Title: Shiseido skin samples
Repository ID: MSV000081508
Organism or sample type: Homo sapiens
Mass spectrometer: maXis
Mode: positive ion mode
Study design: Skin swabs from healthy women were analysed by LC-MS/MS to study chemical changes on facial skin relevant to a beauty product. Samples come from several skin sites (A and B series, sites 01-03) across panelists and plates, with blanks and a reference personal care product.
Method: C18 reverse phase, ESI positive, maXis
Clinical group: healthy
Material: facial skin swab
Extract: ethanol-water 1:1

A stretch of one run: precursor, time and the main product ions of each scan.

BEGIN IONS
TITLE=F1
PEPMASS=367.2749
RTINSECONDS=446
364.3923 12
355.2209 100
350.0087 67
349.2987 34
344.1898 55
343.1761 41
339.3679 84
326.2018 80
174.1010 35
117.0934 71
101.0683 77
END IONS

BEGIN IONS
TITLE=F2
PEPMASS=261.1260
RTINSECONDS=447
261.1292 100
259.1175 8
255.9020 7
217.1079 14
211.1978 6
134.9487 2
127.0991 7
81.0080 2
END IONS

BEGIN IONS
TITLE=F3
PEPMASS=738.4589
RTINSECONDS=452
736.4915 99
735.9951 100
735.5168 38
571.8751 35
561.7860 32
531.7617 33
529.9151 40
453.1943 36
421.2264 29
410.2941 32
333.1943 35
313.3059 39
285.1736 27
177.1089 35
END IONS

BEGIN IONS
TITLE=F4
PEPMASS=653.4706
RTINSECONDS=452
651.4166 5
284.2674 12
283.2629 100
133.0846 5
END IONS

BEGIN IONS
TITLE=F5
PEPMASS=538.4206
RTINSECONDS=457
522.4066 11
521.3988 19
284.2660 23
283.2605 100
133.0852 4
END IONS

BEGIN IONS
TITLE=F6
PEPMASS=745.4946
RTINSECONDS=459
745.5048 100
742.7909 1
742.5637 2
670.5187 1
605.5170 1
471.2502 1
469.7711 1
463.2482 1
385.0789 1
381.2904 1
361.2492 1
310.2818 1
309.2809 2
283.2608 1
END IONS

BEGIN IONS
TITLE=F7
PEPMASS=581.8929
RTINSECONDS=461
579.3584 56
579.0170 57
573.9057 57
566.1695 63
540.8626 56
490.7051 54
463.4062 56
397.2422 58
387.0312 58
339.3115 57
313.3023 57
297.2760 100
283.2573 85
189.0486 63
END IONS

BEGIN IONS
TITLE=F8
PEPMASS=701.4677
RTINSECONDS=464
684.0952 49
681.0239 47
585.3739 39
554.3526 43
518.3276 51
514.3036 73
427.1433 43
394.3008 44
347.1729 57
321.2039 100
314.8976 71
287.0171 50
203.0922 52
199.1145 51
END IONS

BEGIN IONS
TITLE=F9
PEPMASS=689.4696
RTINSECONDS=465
689.4785 100
661.4366 1
625.4139 1
500.0747 2
497.7939 1
419.2299 1
415.2665 1
407.3357 1
396.3104 1
298.2955 2
203.0541 1
201.1080 2
177.0704 2
166.0906 2
END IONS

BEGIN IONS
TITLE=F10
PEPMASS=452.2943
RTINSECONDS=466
450.2916 33
441.3123 100
393.2003 54
333.1822 53
331.1962 44
329.6938 54
329.1879 39
283.1707 50
265.1633 40
242.8679 34
189.0474 44
188.1063 38
177.1117 58
117.0801 33
END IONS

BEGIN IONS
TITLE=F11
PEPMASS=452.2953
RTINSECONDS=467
452.3002 100
383.3141 16
339.2714 9
332.1469 7
328.2128 7
313.3030 8
251.0739 7
177.1145 16
133.0853 10
115.1120 8
109.1001 15
END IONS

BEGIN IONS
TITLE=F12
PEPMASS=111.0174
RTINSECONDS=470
109.5170 37
108.5176 100
101.0093 16
99.5111 53
90.5081 15
END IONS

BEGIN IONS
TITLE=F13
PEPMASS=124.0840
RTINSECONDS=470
124.0863 100
110.8181 2
END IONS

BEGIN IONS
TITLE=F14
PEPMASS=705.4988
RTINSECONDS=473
703.4916 100
684.5400 22
605.8817 21
578.7140 19
567.3192 23
558.7451 23
549.4886 20
505.3663 22
377.1342 22
355.0781 20
351.3180 23
337.2986 19
310.1942 19
93.0709 36
END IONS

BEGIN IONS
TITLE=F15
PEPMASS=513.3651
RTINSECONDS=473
511.2738 61
465.9122 40
444.8179 54
330.3044 100
252.8356 72
249.0065 41
240.2056 80
224.1729 75
END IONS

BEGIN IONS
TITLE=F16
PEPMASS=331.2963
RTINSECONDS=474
331.2984 100
329.6790 6
314.2913 18
313.2886 25
311.8735 6
253.2065 3
233.1889 10
162.9106 29
151.1469 23
131.0855 13
77.0027 8
END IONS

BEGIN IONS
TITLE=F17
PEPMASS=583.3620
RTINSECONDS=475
563.4192 20
544.6968 31
518.7856 37
511.6084 27
506.8179 35
487.3932 32
378.8178 28
322.3381 26
311.3171 29
284.2589 29
283.2617 100
281.2484 29
213.0565 29
163.1080 20
END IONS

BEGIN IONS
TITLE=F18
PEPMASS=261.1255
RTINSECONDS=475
245.1441 82
238.9169 100
222.2179 40
220.1486 88
202.8951 73
END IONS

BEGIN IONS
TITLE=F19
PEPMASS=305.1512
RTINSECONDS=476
283.8950 59
281.8967 65
262.8982 37
203.2359 15
197.1168 66
111.1182 100
END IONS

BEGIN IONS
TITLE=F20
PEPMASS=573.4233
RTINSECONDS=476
571.4153 33
571.3730 100
566.9326 37
538.0101 31
534.3970 25
528.0045 37
419.2310 33
378.8657 22
300.7789 29
263.1327 38
237.0323 47
187.1465 42
147.1185 42
90.0536 40
END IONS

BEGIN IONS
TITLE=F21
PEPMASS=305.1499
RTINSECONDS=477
288.1526 80
249.0428 81
243.8799 94
220.8592 40
163.9080 100
END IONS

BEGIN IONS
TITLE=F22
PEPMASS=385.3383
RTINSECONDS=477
385.3408 100
368.3459 24
367.3322 41
367.2719 11
338.3398 23
296.1334 11
227.1810 29
217.1579 21
207.2091 17
162.1416 16
145.0983 22
121.1024 14
END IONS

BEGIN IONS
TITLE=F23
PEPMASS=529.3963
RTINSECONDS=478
529.4023 100
527.3985 33
513.7227 11
468.7071 15
464.7775 11
437.2811 11
363.2420 11
358.8087 12
342.7913 11
339.3298 13
295.9010 13
276.8311 12
233.8574 13
221.1205 21
END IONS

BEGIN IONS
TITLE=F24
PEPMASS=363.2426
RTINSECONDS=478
361.2580 48
347.3141 54
325.1384 41
300.8783 37
283.1481 39
279.1086 45
252.1251 49
251.1289 85
243.1001 64
226.9446 53
184.8885 49
162.9073 37
158.9572 45
149.0222 100
END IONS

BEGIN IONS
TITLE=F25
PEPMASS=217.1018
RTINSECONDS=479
217.1030 100
174.9378 12
174.0713 18
END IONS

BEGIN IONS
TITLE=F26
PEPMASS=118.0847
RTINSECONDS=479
118.0847 100
111.5213 13
END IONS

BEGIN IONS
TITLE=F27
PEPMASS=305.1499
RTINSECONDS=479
303.2758 82
303.1576 51
297.9114 72
286.9254 83
286.2803 100
280.8798 38
148.0605 11
END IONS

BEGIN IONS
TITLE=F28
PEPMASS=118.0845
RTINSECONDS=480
118.0853 100
115.5266 23
END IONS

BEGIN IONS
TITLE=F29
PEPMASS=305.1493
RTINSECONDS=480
305.1531 100
303.1655 12
286.9439 7
262.7427 3
258.8932 11
162.9080 15
END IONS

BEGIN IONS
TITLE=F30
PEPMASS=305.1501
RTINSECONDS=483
305.1537 100
289.0599 11
253.8956 8
206.8574 6
163.9084 15
101.0571 11
END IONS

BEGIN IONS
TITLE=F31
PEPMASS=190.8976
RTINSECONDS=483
144.9807 100
END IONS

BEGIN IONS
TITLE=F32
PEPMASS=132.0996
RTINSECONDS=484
132.1035 43
120.0231 100
115.9649 49
97.0090 56
END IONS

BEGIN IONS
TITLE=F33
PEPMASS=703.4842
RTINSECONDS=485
701.8108 46
701.5483 46
701.4717 41
700.9528 100
700.5464 75
678.4401 59
524.3217 47
515.3489 79
417.7343 44
417.4024 39
285.8156 35
261.1351 43
221.1441 39
133.0912 32
END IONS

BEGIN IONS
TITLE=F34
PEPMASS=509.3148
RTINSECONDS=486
509.3124 100
507.3576 30
502.3228 37
492.7445 28
486.8123 26
395.8858 24
338.9773 19
306.8839 26
193.1602 20
186.8823 30
161.0423 20
155.1786 21
133.0822 29
99.1171 32
END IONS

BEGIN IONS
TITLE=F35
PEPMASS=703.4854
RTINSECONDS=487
703.4942 100
697.9650 5
697.4655 12
683.3973 5
441.3228 6
423.1881 5
422.2406 9
421.2471 8
420.2166 5
419.2296 15
377.2079 17
177.1157 13
133.0977 7
133.0815 9
END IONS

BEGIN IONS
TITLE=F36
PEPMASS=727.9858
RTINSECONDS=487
726.0210 100
720.4946 40
645.4974 45
497.3900 43
485.3542 71
463.2491 42
421.2465 55
377.3371 42
341.3502 37
333.1850 79
283.1720 35
175.0941 48
134.0886 51
133.0893 40
END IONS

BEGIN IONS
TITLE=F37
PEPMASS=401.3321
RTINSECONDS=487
399.3205 100
395.2265 38
383.3226 40
371.2197 41
297.0261 51
283.2354 35
234.7953 54
217.1498 37
212.1506 63
203.1810 44
176.1148 43
161.1245 58
125.0936 43
91.0525 41
END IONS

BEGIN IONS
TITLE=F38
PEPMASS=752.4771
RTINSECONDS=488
750.0157 100
749.5297 58
745.4668 61
689.9205 73
665.9417 58
660.3726 50
627.8713 58
471.0029 52
457.3089 81
421.2590 57
322.8263 58
279.0814 68
177.1193 90
133.0868 51
END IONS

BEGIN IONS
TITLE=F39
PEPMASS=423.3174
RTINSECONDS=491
423.3205 100
421.3659 25
402.2177 17
400.2375 30
399.2048 20
397.2141 16
395.2279 30
382.2161 20
353.8202 17
283.1215 13
232.0858 14
185.0422 20
184.9872 16
173.0088 20
END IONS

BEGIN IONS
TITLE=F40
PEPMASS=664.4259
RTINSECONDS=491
662.4576 92
661.9611 100
653.9398 29
653.4420 18
648.4139 18
569.3115 25
421.2367 24
337.3110 68
318.1025 19
189.0087 20
136.0665 18
133.0849 42
115.0753 18
89.0565 25
END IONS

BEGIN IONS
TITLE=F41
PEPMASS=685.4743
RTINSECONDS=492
685.4806 100
683.4562 10
654.5765 8
646.4616 8
620.8953 13
620.4164 9
598.4032 9
452.3666 7
428.5019 10
401.7490 8
314.9459 8
229.1504 9
175.1344 11
159.1254 7
END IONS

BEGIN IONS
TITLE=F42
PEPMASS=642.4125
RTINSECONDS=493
640.4311 58
639.9417 100
633.4339 31
520.7801 28
473.2696 28
416.9071 24
276.1456 30
254.1344 24
239.1472 28
221.1438 24
202.8913 26
177.1053 24
155.1005 39
133.0865 60
END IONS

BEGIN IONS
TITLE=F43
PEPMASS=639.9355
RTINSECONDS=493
638.4303 59
618.3161 55
591.7336 49
560.9545 52
481.2514 76
459.7670 59
414.2827 52
377.2092 56
356.1358 56
351.2446 78
338.3262 95
320.6824 55
162.9870 58
91.0745 100
END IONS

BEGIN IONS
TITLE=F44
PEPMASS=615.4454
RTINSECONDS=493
615.4529 83
609.9210 29
609.4302 100
607.9525 37
607.4405 28
421.2348 45
385.3671 27
341.3383 42
333.1805 29
318.2049 36
254.1457 28
188.1024 31
177.1116 55
133.0845 81
END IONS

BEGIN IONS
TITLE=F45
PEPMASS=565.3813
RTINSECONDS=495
499.3794 36
483.3669 26
377.2210 42
341.3365 52
333.1795 31
281.2485 40
276.1602 34
221.1421 34
208.9136 25
208.1279 33
177.1062 43
147.1149 27
133.0853 100
89.0597 49
END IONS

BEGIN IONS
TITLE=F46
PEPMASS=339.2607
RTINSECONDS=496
339.2653 100
337.1051 14
311.1257 8
282.1285 8
218.8695 10
190.9015 9
END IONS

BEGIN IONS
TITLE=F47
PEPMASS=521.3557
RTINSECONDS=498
421.2345 31
408.7257 28
395.7379 24
395.2226 42
327.1991 36
314.2375 27
247.8814 26
221.1404 30
211.2404 26
177.1119 68
144.0767 31
133.0841 100
89.0624 26
87.0431 35
END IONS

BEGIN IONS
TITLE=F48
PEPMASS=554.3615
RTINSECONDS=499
551.6430 73
540.4814 63
511.2248 45
469.4060 100
407.7443 44
402.7596 46
339.9269 46
284.8069 61
261.0166 56
248.9177 100
240.1479 46
137.1320 47
121.1010 47
109.1022 66
END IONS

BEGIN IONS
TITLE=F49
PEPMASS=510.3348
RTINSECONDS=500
499.8514 57
481.2449 56
479.2380 85
415.2539 55
373.7049 84
373.2284 55
333.1794 51
254.1430 68
210.1113 93
177.1148 61
157.0967 54
133.0823 57
118.0971 51
89.0586 100
END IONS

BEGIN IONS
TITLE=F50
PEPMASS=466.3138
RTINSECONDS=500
466.3195 100
451.2005 16
437.2464 16
407.3399 29
395.9546 12
363.8271 14
339.3251 13
275.9212 18
274.7956 14
232.1252 17
205.0448 12
186.9921 15
158.9609 13
85.0991 20
END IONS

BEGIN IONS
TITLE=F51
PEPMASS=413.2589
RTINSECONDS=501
406.7422 46
394.3007 14
377.3271 31
357.3564 40
350.1245 35
302.1512 52
301.1362 100
299.1218 26
255.1686 29
189.0242 42
181.0225 33
END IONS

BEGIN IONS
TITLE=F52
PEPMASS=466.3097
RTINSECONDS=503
466.3112 100
424.9957 58
422.7874 54
416.9836 61
400.9774 71
386.2739 16
325.6951 17
307.8917 47
280.1825 13
161.0660 96
95.0829 84
END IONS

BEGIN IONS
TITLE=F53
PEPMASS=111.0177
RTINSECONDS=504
109.0136 100
106.0159 92
101.9472 59
100.9546 56
END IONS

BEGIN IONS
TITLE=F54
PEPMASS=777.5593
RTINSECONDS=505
775.6662 48
774.6292 100
644.6895 58
637.3785 43
628.3834 52
620.4371 66
553.8245 48
506.3402 68
425.2454 67
361.3096 50
312.2988 45
311.2914 42
241.8893 44
227.1219 60
END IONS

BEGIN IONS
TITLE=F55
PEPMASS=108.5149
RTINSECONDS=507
100.5089 54
99.5108 100
END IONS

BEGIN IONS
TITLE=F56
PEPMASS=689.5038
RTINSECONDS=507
687.4963 57
635.7162 93
589.4141 40
548.8213 40
526.5844 47
502.7643 43
379.0215 41
359.0153 93
354.1588 63
308.8391 68
279.2282 67
262.8646 47
143.1043 61
105.0681 100
END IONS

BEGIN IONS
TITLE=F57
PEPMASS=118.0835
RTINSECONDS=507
118.0858 100
116.9699 17
END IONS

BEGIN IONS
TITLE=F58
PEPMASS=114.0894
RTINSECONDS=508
114.0902 100
102.5085 38
101.5051 31
98.7918 14
97.0796 33
END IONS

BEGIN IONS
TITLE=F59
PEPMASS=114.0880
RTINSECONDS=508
114.0914 100
114.0680 12
END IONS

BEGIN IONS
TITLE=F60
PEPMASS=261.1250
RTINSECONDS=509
256.1754 10
255.8915 94
251.9056 100
228.8918 90
184.0979 86
174.8651 66
168.0677 42
143.0492 85
125.0331 77
END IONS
